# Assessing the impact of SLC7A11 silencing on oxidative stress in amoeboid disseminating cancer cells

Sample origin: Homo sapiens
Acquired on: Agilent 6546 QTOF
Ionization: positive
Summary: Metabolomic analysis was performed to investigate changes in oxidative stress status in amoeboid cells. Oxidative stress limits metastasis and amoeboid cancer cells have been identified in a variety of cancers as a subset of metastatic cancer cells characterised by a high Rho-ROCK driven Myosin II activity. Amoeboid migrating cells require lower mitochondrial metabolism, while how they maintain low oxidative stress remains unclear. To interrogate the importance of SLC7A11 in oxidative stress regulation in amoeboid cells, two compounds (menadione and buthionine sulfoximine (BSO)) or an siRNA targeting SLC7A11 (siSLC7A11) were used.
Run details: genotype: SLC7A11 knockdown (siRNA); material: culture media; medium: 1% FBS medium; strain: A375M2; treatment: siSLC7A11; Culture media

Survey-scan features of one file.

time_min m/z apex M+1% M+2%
7.21 402.073 1.1e4 - -
7.21 256.174 9.6e3 - -
7.21 440.860 8.7e3 - -
7.21 467.158 8.7e3 - -
7.21 436.976 8.4e3 - -
7.21 678.945 7.4e3 - -
7.21 502.984 7.2e3 - -
7.21 1013.170 6.4e3 - -
7.21 344.215 6.3e3 - -
7.21 1035.158 6.0e3 - -
7.23 481.001 2.7e4 - -
7.23 555.158 2.6e4 31 -
7.23 171.120 2.6e4 - -
7.23 269.108 2.2e4 - -
7.23 443.043 1.9e4 - -
7.23 304.148 1.8e4 18 -
7.23 309.153 1.6e4 - -
7.23 460.023 1.4e4 - -
7.23 418.878 1.2e4 - -
7.23 433.165 1.1e4 - -
7.23 352.144 1.1e4 31 -
7.23 374.913 1.1e4 - -
7.23 137.070 1.1e4 - -
7.23 741.072 9.7e3 - -
7.23 202.923 9.2e3 - -
7.23 753.101 8.2e3 - -
7.23 111.091 8.2e3 - -
7.23 307.062 8.1e3 - -
7.23 821.244 7.9e3 - -
7.25 130.064 4.4e4 - -
7.25 132.043 3.2e4 - -
7.25 158.127 2.6e4 - -
7.25 203.080 2.6e4 17 -
7.25 221.090 2.2e4 - -
7.25 200.119 2.0e4 22 -
7.25 258.143 2.0e4 - -
7.25 157.074 1.5e4 - -
7.25 182.043 1.3e4 - -
7.25 294.140 1.3e4 - -
7.25 725.325 1.2e4 43 -
7.25 101.070 1.0e4 - -
7.25 327.114 8.9e3 - -
7.25 153.039 8.1e3 - -
7.26 193.095 3.7e4 - -
7.26 175.085 2.3e4 - -
7.26 212.109 1.5e4 - -
7.26 731.119 1.2e4 29 -
7.26 511.129 9.2e3 - -
7.26 175.106 8.0e3 - -
7.26 539.179 7.4e3 - -
7.26 493.030 6.7e3 - -
7.26 155.117 6.7e3 - -
7.26 231.095 6.2e3 - -
7.28 249.143 3.2e4 - -
7.28 144.064 1.8e4 - -
7.28 317.069 1.7e4 - -
7.28 125.070 1.6e4 - -
7.28 583.151 1.3e4 - -
7.28 237.119 1.3e4 - -
7.28 259.127 8.0e3 - -
7.28 471.038 6.1e3 - -
7.28 229.116 6.1e3 - -
7.30 142.085 4.5e4 17 -
7.30 320.071 4.3e4 - -
7.30 122.026 3.5e4 - -
7.30 487.015 3.2e4 17 -
7.30 190.069 2.9e4 - -
7.30 262.163 2.8e4 - -
7.30 404.023 2.7e4 - -
7.30 151.982 2.6e4 - -
7.30 126.000 2.5e4 - -
7.30 168.063 1.8e4 - -
7.30 120.010 1.7e4 - -
7.30 311.053 1.5e4 - -
7.30 100.021 1.4e4 - -
7.30 213.085 1.2e4 - -
7.30 676.121 1.1e4 - -
7.30 122.059 1.1e4 - -
7.30 124.074 8.9e3 - -
7.30 662.977 8.2e3 - -
7.30 852.083 7.6e3 - -
7.30 203.063 7.2e3 - -
7.30 180.061 6.8e3 - -
7.30 411.183 6.7e3 - -
7.30 140.069 6.5e3 - -
7.30 146.059 6.2e3 - -
7.30 249.052 6.0e3 - -
7.31 242.130 1.4e4 - -
7.31 166.071 1.1e4 - -
7.31 266.106 7.9e3 - -
7.31 253.077 7.4e3 - -
7.33 186.074 1.6e4 - -
7.33 273.142 1.3e4 - -
7.33 292.124 1.2e4 - -
7.33 269.106 8.2e3 - -
7.35 245.146 2.3e4 - -
7.35 434.210 1.9e4 24 -
7.35 132.064 1.0e4 - -
7.35 566.841 7.1e3 - -
7.35 128.077 6.7e3 - -
7.36 439.110 4.4e4 20 -
7.36 139.085 3.9e4 - -
7.36 101.078 3.9e4 - -
7.36 153.101 3.6e4 - -
7.36 259.072 3.4e4 - -
7.36 239.032 3.4e4 - -
7.36 201.111 2.9e4 - -
7.36 213.067 2.7e4 - -
7.36 703.124 2.7e4 - -
7.36 634.982 2.2e4 23 -
7.36 771.266 2.1e4 - -
7.36 414.994 1.7e4 - -
7.36 185.090 1.6e4 - -
7.36 725.098 1.5e4 - -
7.36 110.974 1.4e4 - -
7.36 483.135 1.4e4 - -
7.36 479.141 1.3e4 - -
7.36 102.054 1.2e4 - -
7.36 496.967 1.2e4 - -
7.36 699.128 1.0e4 - -
7.36 511.186 1.0e4 - -
7.36 285.037 9.7e3 - -
7.36 378.174 8.3e3 - -
7.36 311.118 8.2e3 - -
7.36 767.269 7.6e3 - -
7.36 401.005 7.3e3 - -
7.36 399.017 7.2e3 - -
7.36 985.172 6.7e3 - -
7.36 129.073 6.7e3 - -
7.36 461.025 6.6e3 - -
7.36 588.821 6.3e3 - -
7.36 253.047 6.2e3 - -
7.38 217.116 3.3e4 15 -
7.38 159.063 2.0e4 - -
7.38 146.080 1.4e4 - -
7.38 380.091 1.4e4 - -
7.38 402.073 1.1e4 - -
7.38 108.043 9.6e3 - -
7.38 529.180 9.5e3 - -
7.38 150.053 8.9e3 - -
7.38 672.928 7.4e3 - -
7.38 315.077 6.4e3 - -
7.38 465.027 6.1e3 - -
7.40 136.038 1.6e4 - -
7.40 165.030 1.6e4 - -
7.40 337.145 1.0e4 - -
7.40 147.076 1.0e4 - -
7.40 507.199 9.4e3 - -
7.40 297.100 9.1e3 - -
7.40 316.085 8.7e3 - -
7.40 321.100 8.4e3 - -
7.40 227.064 7.4e3 - -
7.41 291.098 3.8e4 - -
7.41 169.132 3.1e4 - -
7.41 152.055 2.7e4 - -
7.41 158.043 2.5e4 - -
7.41 525.187 2.5e4 30 -
7.41 279.071 1.3e4 - -
7.41 477.006 1.1e4 - -
7.41 787.278 1.1e4 - -
7.41 320.094 1.0e4 - -
7.41 547.170 9.6e3 - -
7.41 109.004 8.9e3 - -
7.41 214.125 8.0e3 - -
7.41 335.062 7.0e3 - -
7.41 217.093 6.8e3 - -
7.43 455.025 2.5e4 19 -
7.43 269.055 2.4e4 - -
7.43 279.063 2.4e4 15 -
7.43 243.121 1.9e4 - -
7.43 551.163 1.2e4 - -
7.43 638.234 1.1e4 44 -
7.43 398.126 1.0e4 - -
7.43 519.172 9.5e3 - -
7.43 630.989 9.0e3 - -
7.43 309.090 8.6e3 - -
7.43 151.060 7.4e3 - -
7.43 149.025 6.7e3 - -
7.43 325.067 6.2e3 - -
7.43 418.190 6.2e3 - -
7.43 727.125 6.1e3 - -
7.45 184.041 4.2e4 14 -
7.45 202.051 3.6e4 19 -
7.45 194.102 2.1e4 - -
7.45 168.083 7.2e3 - -
7.45 285.019 7.0e3 - -
7.45 557.179 6.8e3 - -
7.45 138.052 6.5e3 - -
7.45 197.988 6.0e3 - -
7.46 113.004 4.3e4 - -
7.46 317.069 3.3e4 - -
7.46 311.052 2.9e4 14 -
7.46 616.253 2.4e4 34 -
7.46 739.340 2.0e4 51 -
7.46 583.150 1.9e4 30 -
7.46 211.142 1.9e4 - -
7.46 508.995 1.4e4 - -
7.46 662.977 1.3e4 - -
7.46 233.082 1.1e4 - -
7.46 240.082 1.0e4 - -
7.46 471.038 1.0e4 - -
7.46 415.215 8.5e3 - -
7.46 229.106 8.4e3 - -
7.46 245.084 7.6e3 - -
7.46 759.113 7.3e3 - -
7.46 173.080 6.9e3 - -
7.46 684.954 6.6e3 - -
7.46 186.056 6.5e3 - -
7.48 232.075 4.6e4 - -
7.48 137.044 3.0e4 - -
7.48 445.078 2.1e4 22 -
7.48 666.236 1.8e4 33 -
7.48 314.083 1.7e4 - -
7.48 398.200 1.5e4 22 -
7.48 235.106 1.5e4 24 -
7.48 439.211 1.4e4 - -
7.48 524.962 1.2e4 - -
7.48 154.046 1.0e4 - -
7.48 222.068 9.3e3 - -
7.48 493.028 7.6e3 - -
7.48 177.031 6.8e3 - -
7.48 210.103 6.4e3 - -
7.48 330.127 6.4e3 - -
7.48 700.924 6.1e3 - -
7.48 344.116 6.1e3 - -
7.48 249.052 6.0e3 - -
7.50 675.290 4.6e4 37 -
7.50 262.114 3.6e4 - -
7.50 392.118 3.3e4 21 13
7.50 305.083 2.4e4 - -
7.50 112.075 2.1e4 - -
7.50 343.090 1.7e4 21 -
7.50 313.136 1.3e4 - -
7.50 212.087 1.1e4 - -
7.50 658.239 8.4e3 - -
7.50 338.108 8.3e3 - -
7.51 239.112 3.3e4 - -
7.51 681.252 1.8e4 40 -
7.51 261.093 1.4e4 - -
7.51 237.083 1.1e4 - -
7.51 152.069 1.1e4 - -
7.51 246.933 8.1e3 - -
7.51 336.088 6.2e3 - -
7.53 253.114 4.7e4 14 -
7.53 167.091 2.9e4 - -
7.53 177.100 1.0e4 - -
7.53 237.132 9.1e3 - -
7.53 376.890 6.5e3 - -
7.55 122.095 3.8e4 11 -
7.55 116.940 2.3e4 - -
7.55 434.841 8.2e3 - -
7.55 162.053 7.5e3 - -
7.56 236.898 2.9e4 - -
7.56 159.066 1.6e4 - -
7.56 158.058 1.2e4 - -
7.56 298.868 1.0e4 - -
7.56 321.108 9.2e3 - -
7.56 140.949 8.8e3 - -
7.56 105.069 6.7e3 - -
7.58 143.072 4.7e4 17 -
7.58 115.053 3.5e4 15 -
7.58 144.046 3.0e4 12 -
7.58 117.056 2.8e4 - -
7.58 142.064 2.3e4 - -
7.58 131.070 2.0e4 - -
7.58 113.028 1.3e4 - -
7.58 103.053 1.1e4 - -
7.58 396.257 1.1e4 - -
7.58 179.035 9.7e3 - -
7.58 460.982 9.2e3 - -
7.58 313.092 9.0e3 - -
7.58 291.036 8.5e3 - -
7.58 239.964 8.0e3 - -
7.58 311.136 7.8e3 - -
7.58 413.200 7.4e3 - -
7.58 105.044 6.1e3 - -
7.58 118.063 6.1e3 - -
7.60 520.025 2.5e4 16 -
7.60 412.858 1.7e4 - -
7.60 132.101 1.1e4 - -
7.60 243.131 1.0e4 - -
7.60 218.938 9.5e3 - -
7.60 562.163 9.3e3 - -
7.60 308.067 8.6e3 - -
7.60 220.053 7.7e3 - -
7.60 245.098 7.2e3 - -
7.60 170.080 7.1e3 - -
7.60 308.119 6.6e3 - -
7.60 218.079 6.5e3 - -
7.60 273.117 6.1e3 - -
7.61 247.127 4.0e4 - -
7.61 144.064 3.1e4 10 -
7.61 118.085 2.2e4 - -
7.61 344.070 1.7e4 - -
7.61 211.106 1.5e4 21 -
7.61 182.011 1.4e4 - -
7.61 269.108 1.3e4 - -
7.61 230.100 1.3e4 - -
7.61 225.121 9.0e3 - -
7.61 127.049 8.7e3 - -
7.61 117.930 8.1e3 - -
7.61 286.173 8.1e3 - -
7.61 230.156 8.0e3 - -
7.61 242.915 7.8e3 - -
7.61 229.104 7.0e3 - -
7.61 136.060 7.0e3 - -
7.61 376.098 6.6e3 - -
7.61 304.093 6.3e3 - -
7.61 402.147 6.2e3 - -
7.63 293.042 1.7e4 - -
7.63 184.095 1.4e4 - -
7.63 180.928 1.2e4 - -
7.63 374.902 8.1e3 - -
7.63 218.887 8.0e3 - -
7.63 390.066 7.4e3 - -
7.63 308.082 7.1e3 - -
7.63 738.200 6.5e3 - -
7.63 229.116 6.2e3 - -
7.63 112.049 6.0e3 - -
7.65 257.039 2.8e4 15 -
7.65 102.925 1.9e4 - -
7.65 428.825 1.9e4 - -
7.65 214.926 1.6e4 - -
7.65 198.939 1.5e4 22 -
7.65 109.942 7.3e3 - -
7.66 227.137 3.8e4 14 -
7.66 380.091 3.1e4 - -
7.66 134.025 2.0e4 - -
7.66 653.252 8.3e3 - -
7.66 251.098 7.6e3 - -
7.66 183.120 7.1e3 - -
7.68 367.147 9.2e3 - -
7.70 236.137 1.5e4 - -
7.70 211.142 1.4e4 - -
7.70 369.210 1.1e4 - -
7.70 207.111 1.1e4 - -
7.70 249.132 1.1e4 - -
7.70 397.514 8.5e3 40 -
7.70 825.022 8.2e3 - -
7.70 809.053 8.0e3 35 -
7.70 110.023 7.2e3 - -
7.70 397.587 6.9e3 - -
7.70 153.064 6.9e3 - -
7.70 397.488 6.9e3 - -
7.70 397.538 6.3e3 - -
7.70 597.127 6.3e3 - -
7.70 237.121 6.2e3 - -
7.70 298.174 6.2e3 - -
7.70 158.968 6.0e3 - -
7.71 155.080 4.2e4 9 -
7.71 176.969 4.1e4 - -
7.71 787.076 2.5e4 27 -
7.71 272.158 2.4e4 - -
7.71 110.095 1.7e4 - -
7.71 252.168 1.7e4 - -
7.71 969.365 1.6e4 50 -
7.71 633.093 1.5e4 31 -
7.71 167.116 1.4e4 - -
7.71 278.148 1.3e4 - -
7.71 595.141 1.3e4 42 -
7.71 223.067 1.3e4 - -
7.71 138.090 1.3e4 - -
7.71 379.194 1.3e4 - -
7.71 1007.311 1.2e4 39 -
7.71 649.061 1.2e4 32 -
7.71 617.128 1.1e4 29 -
7.71 154.085 1.0e4 - -
7.71 249.118 1.0e4 - -
7.71 749.129 1.0e4 - -
7.71 991.342 9.8e3 - -
7.71 397.466 9.6e3 - -
7.71 853.334 9.4e3 - -
7.71 181.131 8.0e3 - -
7.71 280.162 6.8e3 - -
7.71 1029.289 6.2e3 - -
7.71 294.139 6.1e3 - -
7.71 1255.540 6.1e3 - -
7.71 691.320 6.0e3 - -
7.73 807.381 2.0e4 49 -
7.73 829.363 1.5e4 40 94
7.73 289.077 1.0e4 - -
7.73 279.098 1.0e4 - -
7.73 771.107 7.7e3 - -
7.73 150.057 7.0e3 - -
7.73 195.076 6.1e3 - -
7.75 411.184 3.7e4 27 -
7.76 198.072 2.9e4 - -
7.76 277.113 1.3e4 - -
7.76 477.107 1.0e4 - -
7.76 302.193 7.7e3 - -
7.76 681.274 6.0e3 - -
7.78 196.123 3.7e4 - -
7.78 423.097 3.7e4 21 9
7.78 310.126 3.6e4 23 -
7.78 313.136 2.6e4 - -
7.78 153.101 1.8e4 - -
7.78 384.111 1.7e4 - -
7.78 168.087 1.3e4 - -
7.78 766.047 1.3e4 50 -
7.78 245.056 1.0e4 - -
